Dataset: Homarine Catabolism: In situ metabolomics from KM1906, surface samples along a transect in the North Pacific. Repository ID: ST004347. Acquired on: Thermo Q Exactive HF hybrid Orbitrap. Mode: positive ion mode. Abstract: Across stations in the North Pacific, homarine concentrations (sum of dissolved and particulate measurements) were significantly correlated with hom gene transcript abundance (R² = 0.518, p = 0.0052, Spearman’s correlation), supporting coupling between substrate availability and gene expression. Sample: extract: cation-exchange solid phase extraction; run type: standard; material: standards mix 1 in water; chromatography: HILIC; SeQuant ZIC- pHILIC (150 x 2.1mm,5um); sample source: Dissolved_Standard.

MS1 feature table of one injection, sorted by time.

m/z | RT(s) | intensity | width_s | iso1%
354.926 | 1091 | 2.6e4 | 10 | -
136.112 | 1091 | 2.5e4 | 11 | -
157.170 | 1092 | 3.2e4 | 55 | -
145.097 | 1092 | 3.2e4 | 64 | -
103.087 | 1092 | 2.7e4 | 12 | -
106.905 | 1092 | 2.7e4 | 14 | -
239.201 | 1092 | 2.6e4 | 59 | -
261.121 | 1092 | 2.4e4 | 11 | -
153.121 | 1093 | 3.2e4 | 29 | -
248.170 | 1093 | 2.6e4 | 16 | -
169.095 | 1094 | 5.0e4 | 32 | -
193.159 | 1094 | 3.4e4 | 85 | -
170.118 | 1094 | 2.5e4 | 100 | -
85.077 | 1094 | 2.5e4 | 6 | -
250.051 | 1094 | 4.0e4 | 42 | -
180.102 | 1094 | 2.8e4 | 38 | -
131.090 | 1095 | 5.0e4 | 29 | -
292.015 | 1095 | 2.5e4 | 13 | -
399.145 | 1096 | 6.6e4 | 60 | -
401.887 | 1096 | 2.8e4 | 12 | -
536.166 | 1096 | 2.6e4 | 48 | -
288.254 | 1097 | 2.8e4 | 38 | -
88.051 | 1098 | 2.8e4 | 67 | -
89.060 | 1098 | 2.7e4 | 63 | -
227.184 | 1098 | 2.6e4 | 26 | -
175.103 | 1099 | 2.5e4 | 16 | -
411.990 | 1100 | 2.8e4 | 59 | -
168.946 | 1101 | 2.6e4 | 26 | -
424.264 | 1102 | 2.8e4 | 38 | -
172.153 | 1103 | 2.9e4 | 14 | -
322.186 | 1103 | 2.5e4 | 22 | -
365.106 | 1104 | 3.3e4 | 80 | -
195.175 | 1104 | 2.7e4 | 31 | -
227.089 | 1104 | 2.4e4 | 17 | -
175.054 | 1106 | 2.9e4 | 54 | -
229.144 | 1106 | 2.9e4 | 19 | -
166.086 | 1107 | 2.4e4 | 50 | -
384.914 | 1108 | 2.9e4 | 51 | -
225.110 | 1108 | 2.6e4 | 64 | -
211.133 | 1108 | 2.4e4 | 15 | -
321.241 | 1108 | 2.4e4 | 7 | -
236.916 | 1109 | 2.5e4 | 11 | -
60.058 | 1110 | 7.7e4 | 6 | -
146.093 | 1111 | 2.6e4 | 17 | -
297.960 | 1112 | 2.7e4 | 34 | -
111.044 | 1112 | 2.4e4 | 10 | -
154.986 | 1115 | 4.5e4 | 50 | -
401.887 | 1115 | 3.1e4 | 19 | -
183.010 | 1115 | 3.0e4 | 52 | -
213.160 | 1115 | 2.7e4 | 23 | -
274.932 | 1115 | 2.4e4 | 8 | -
147.077 | 1116 | 2.4e4 | 10 | -
295.300 | 1118 | 5.9e4 | 366 | -
208.118 | 1118 | 3.0e4 | 36 | -
122.060 | 1118 | 2.8e4 | 25 | -
199.054 | 1118 | 2.7e4 | 45 | -
118.968 | 1118 | 2.5e4 | 29 | -
191.968 | 1118 | 2.4e4 | 17 | -
159.022 | 1118 | 6.5e4 | 5 | -
96.056 | 1118 | 6.3e4 | 16 | -
120.056 | 1118 | 5.5e4 | 14 | -
123.056 | 1118 | 5.3e4 | 14 | -
137.057 | 1118 | 4.1e4 | 4 | -
120.081 | 1118 | 2.6e4 | 6 | -
136.076 | 1118 | 2.5e4 | 6 | -
362.929 | 1118 | 2.4e4 | 13 | -
111.067 | 1119 | 3.6e4 | 9 | -
257.211 | 1119 | 2.7e4 | 12 | -
98.061 | 1120 | 3.2e4 | 88 | -
91.030 | 1120 | 3.1e4 | 49 | -
342.927 | 1120 | 2.6e4 | 49 | -
255.196 | 1120 | 2.5e4 | 8 | -
84.064 | 1121 | 3.0e4 | 78 | -
125.060 | 1121 | 2.5e4 | 17 | -
60.058 | 1122 | 7.4e4 | 5 | -
113.060 | 1122 | 3.6e4 | 112 | -
186.185 | 1122 | 3.0e4 | 31 | -
360.181 | 1122 | 2.4e4 | 12 | -
249.961 | 1123 | 3.9e4 | 80 | -
102.055 | 1123 | 2.7e4 | 16 | -
230.175 | 1124 | 2.8e4 | 50 | -
202.144 | 1124 | 2.7e4 | 6 | -
346.982 | 1124 | 2.7e4 | 43 | -
192.087 | 1124 | 2.5e4 | 14 | -
110.060 | 1125 | 2.8e4 | 28 | -
142.996 | 1125 | 2.7e4 | 16 | -
157.170 | 1125 | 2.5e4 | 9 | -
115.123 | 1125 | 2.4e4 | 15 | -
188.948 | 1126 | 7.8e4 | 111 | -
269.035 | 1126 | 2.7e4 | 31 | -
163.148 | 1126 | 2.6e4 | 36 | -
216.160 | 1126 | 2.5e4 | 16 | -
125.082 | 1126 | 2.4e4 | 15 | -
138.066 | 1126 | 2.4e4 | 11 | -
234.134 | 1127 | 3.3e4 | 164 | -
248.170 | 1127 | 3.1e4 | 11 | -
96.081 | 1127 | 3.1e4 | 11 | -
224.100 | 1127 | 2.8e4 | 5 | -
185.997 | 1127 | 2.5e4 | 7 | -
103.087 | 1127 | 2.5e4 | 18 | -
178.123 | 1127 | 2.4e4 | 43 | -
108.045 | 1128 | 2.8e4 | 34 | -
83.086 | 1129 | 3.2e4 | 72 | -
72.045 | 1129 | 2.9e4 | 39 | -
191.968 | 1129 | 3.4e4 | 16 | -
143.070 | 1129 | 3.1e4 | 25 | -
179.143 | 1129 | 3.1e4 | 17 | -
227.269 | 1129 | 2.7e4 | 42 | -
140.082 | 1129 | 2.5e4 | 21 | -
60.058 | 1130 | 8.4e4 | 10 | -
225.221 | 1130 | 2.4e4 | 38 | -
340.932 | 1131 | 3.0e4 | 77 | -
419.316 | 1131 | 2.7e4 | 9 | -
98.962 | 1131 | 2.4e4 | 43 | -
113.071 | 1132 | 2.8e4 | 108 | -
178.058 | 1132 | 2.6e4 | 20 | -
257.967 | 1132 | 2.6e4 | 12 | -
117.103 | 1132 | 2.5e4 | 10 | -
360.181 | 1132 | 2.5e4 | 6 | -
136.112 | 1133 | 2.5e4 | 33 | -
227.184 | 1133 | 2.5e4 | 13 | -
243.196 | 1133 | 2.5e4 | 20 | -
112.087 | 1134 | 3.1e4 | 41 | -
210.029 | 1134 | 3.0e4 | 73 | -
208.021 | 1134 | 2.7e4 | 65 | -
279.232 | 1134 | 2.5e4 | 20 | -
190.957 | 1135 | 5.9e4 | 400 | -
233.987 | 1135 | 5.4e4 | 68 | -
239.237 | 1135 | 3.9e4 | 91 | -
192.961 | 1135 | 3.8e4 | 128 | -
284.099 | 1135 | 3.5e4 | 41 | -
142.086 | 1135 | 3.0e4 | 11 | -
196.995 | 1135 | 3.0e4 | 33 | -
267.232 | 1135 | 2.7e4 | 106 | -
145.979 | 1136 | 4.7e4 | 265 | -
132.077 | 1136 | 3.9e4 | 19 | -
114.067 | 1136 | 3.2e4 | 49 | -
112.076 | 1136 | 2.6e4 | 23 | -
85.077 | 1137 | 3.6e4 | 24 | -
144.066 | 1137 | 3.2e4 | 72 | -
99.067 | 1137 | 2.9e4 | 41 | -
209.190 | 1137 | 2.8e4 | 25 | -
436.908 | 1137 | 2.8e4 | 8 | -
172.116 | 1137 | 2.4e4 | 16 | -
202.964 | 1138 | 8.8e4 | 90 | -
255.969 | 1138 | 3.9e4 | 33 | -
269.211 | 1138 | 3.5e4 | 33 | -
504.884 | 1138 | 2.9e4 | 96 | -
299.295 | 1138 | 2.7e4 | 37 | -
199.010 | 1138 | 2.7e4 | 7 | -
224.100 | 1138 | 2.6e4 | 7 | -
156.102 | 1138 | 2.6e4 | 115 | -
119.086 | 1138 | 2.6e4 | 149 | -
185.997 | 1138 | 2.5e4 | 18 | -
77.039 | 1139 | 5.7e4 | 224 | -
232.912 | 1139 | 4.8e4 | 68 | -
229.180 | 1139 | 2.8e4 | 65 | -
60.058 | 1140 | 7.3e4 | 10 | -
347.883 | 1142 | 5.9e4 | 54 | -
197.101 | 1142 | 5.7e4 | 36 | -
110.060 | 1142 | 2.7e4 | 21 | -
165.164 | 1142 | 2.6e4 | 10 | -
143.981 | 1142 | 2.5e4 | 50 | -
158.093 | 1143 | 1.2e5 | 37 | -
130.098 | 1143 | 1.2e5 | 44 | -
424.264 | 1143 | 2.8e4 | 27 | -
274.994 | 1143 | 2.6e4 | 35 | -
202.144 | 1143 | 2.4e4 | 20 | -
230.917 | 1144 | 1.2e5 | 152 | -
142.996 | 1144 | 3.1e4 | 16 | -
199.054 | 1144 | 2.7e4 | 29 | -
392.961 | 1144 | 2.6e4 | 34 | -
200.128 | 1144 | 2.5e4 | 8 | -
149.014 | 1144 | 2.4e4 | 7 | -
214.180 | 1145 | 3.7e4 | 100 | -
118.968 | 1145 | 2.9e4 | 9 | -
96.081 | 1145 | 2.8e4 | 23 | -
314.147 | 1145 | 2.6e4 | 45 | -
128.107 | 1146 | 3.5e4 | 141 | -
139.050 | 1146 | 2.8e4 | 18 | -
102.055 | 1146 | 2.6e4 | 10 | -
241.155 | 1146 | 2.6e4 | 17 | -
208.118 | 1148 | 2.6e4 | 51 | -
115.123 | 1149 | 3.0e4 | 20 | -
360.181 | 1149 | 2.4e4 | 14 | -
210.930 | 1150 | 1.0e5 | 88 | -
253.097 | 1150 | 3.4e4 | 38 | -
183.010 | 1150 | 2.9e4 | 36 | -
213.160 | 1150 | 2.8e4 | 33 | -
401.888 | 1150 | 2.7e4 | 7 | -
234.186 | 1150 | 2.7e4 | 31 | -
288.253 | 1150 | 2.7e4 | 46 | -
284.295 | 1150 | 2.4e4 | 5 | -
222.950 | 1150 | 7.9e4 | 118 | -
179.990 | 1150 | 5.2e4 | 69 | -
91.030 | 1150 | 2.9e4 | 49 | -
373.946 | 1150 | 2.6e4 | 29 | -
72.045 | 1151 | 2.8e4 | 62 | -
223.977 | 1151 | 2.7e4 | 24 | -
60.058 | 1153 | 9.0e4 | 4 | -
